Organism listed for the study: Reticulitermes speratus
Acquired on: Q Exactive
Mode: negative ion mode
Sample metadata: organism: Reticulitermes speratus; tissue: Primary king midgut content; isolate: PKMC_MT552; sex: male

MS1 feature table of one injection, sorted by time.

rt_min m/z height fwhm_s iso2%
15.09 231.871 2.3e4 86 -
15.09 354.062 1.7e4 59 -
15.09 592.837 1.7e4 15 -
15.09 521.809 1.6e4 15 -
15.09 376.891 1.5e4 22 -
15.09 357.061 1.4e4 20 -
15.13 260.916 3.4e4 37 -
15.13 652.220 2.6e4 9 -
15.13 604.792 1.9e4 26 -
15.13 361.971 1.7e4 22 -
15.13 340.907 1.5e4 22 -
15.16 453.858 2.1e4 66 -
15.16 307.891 1.8e4 22 -
15.16 447.865 1.8e4 19 -
15.16 440.792 1.7e4 8 -
15.16 451.843 1.6e4 10 -
15.19 380.900 2.2e4 31 -
15.19 246.965 1.8e4 24 -
15.22 537.748 2.6e4 64 -
15.22 307.937 2.2e4 28 -
15.22 297.153 2.0e4 102 -
15.22 248.909 2.0e4 47 -
15.22 457.119 1.7e4 18 -
15.22 313.872 1.5e4 13 -
15.22 260.983 1.4e4 46 -
15.24 554.719 4.4e4 19 -
15.24 480.794 2.6e4 29 -
15.24 542.822 2.4e4 85 -
15.24 532.809 2.4e4 16 -
15.24 502.761 2.3e4 19 -
15.24 424.797 2.2e4 33 -
15.24 470.813 2.0e4 24 -
15.24 338.875 1.8e4 22 -
15.24 568.771 1.8e4 38 -
15.24 422.838 1.8e4 44 -
15.24 488.879 1.7e4 29 -
15.24 446.905 1.5e4 39 -
15.24 405.863 1.4e4 24 -
15.27 325.862 1.9e4 56 -
15.27 480.776 1.9e4 19 -
15.27 348.940 1.7e4 44 -
15.27 343.045 1.7e4 37 -
15.27 412.865 1.6e4 48 -
15.30 475.849 2.3e4 23 -
15.30 396.909 1.7e4 10 -
15.30 409.867 1.6e4 15 -
15.30 334.951 1.5e4 37 -
15.33 440.841 2.1e4 42 -
15.33 529.802 2.0e4 27 -
15.33 430.886 1.8e4 14 -
15.33 434.871 1.5e4 19 -
15.33 438.857 1.5e4 21 -
15.37 333.883 1.7e4 28 -
15.37 249.150 1.7e4 16 -
15.37 256.921 1.5e4 44 -
15.40 316.875 2.3e4 31 -
15.40 230.986 2.1e4 56 -
15.40 469.138 2.1e4 41 -
15.43 651.732 2.6e4 26 -
15.43 550.778 2.5e4 36 -
15.43 519.778 2.2e4 10 -
15.43 391.818 2.0e4 28 -
15.43 430.851 1.9e4 28 -
15.46 466.184 2.7e4 7 -
15.46 445.832 2.4e4 43 -
15.46 492.855 1.7e4 26 -
15.46 605.808 1.5e4 17 -
15.48 608.320 4.3e4 12 -
15.48 367.907 2.5e4 167 -
15.48 608.810 2.0e4 14 -
15.48 614.750 1.8e4 8 -
15.48 450.189 1.7e4 7 -
15.48 530.790 1.6e4 12 -
15.48 356.922 1.6e4 16 -
15.52 698.912 2.0e4 23 -
15.52 434.893 1.8e4 18 -
15.52 400.835 1.5e4 10 -
15.54 469.865 2.6e4 62 -
15.54 521.844 2.1e4 16 -
15.54 346.924 1.6e4 24 -
15.54 389.876 1.6e4 45 -
15.56 501.858 2.3e4 26 -
15.56 457.119 2.2e4 26 -
15.56 357.061 1.5e4 31 -
15.59 253.919 2.7e4 11 -
15.59 349.945 2.3e4 25 -
15.59 327.955 1.7e4 51 -
15.62 334.951 2.2e4 32 -
15.62 522.776 2.0e4 23 -
15.62 539.823 1.6e4 40 -
15.65 408.842 2.6e4 21 -
15.65 309.921 1.9e4 57 -
15.65 537.782 1.8e4 21 -
15.69 555.796 1.9e4 23 -
15.69 491.824 1.7e4 49 -
15.69 289.937 1.7e4 41 -
15.72 262.912 2.4e4 34 -
15.72 330.899 2.3e4 32 -
15.72 492.804 2.0e4 60 -
15.72 316.948 1.6e4 23 -
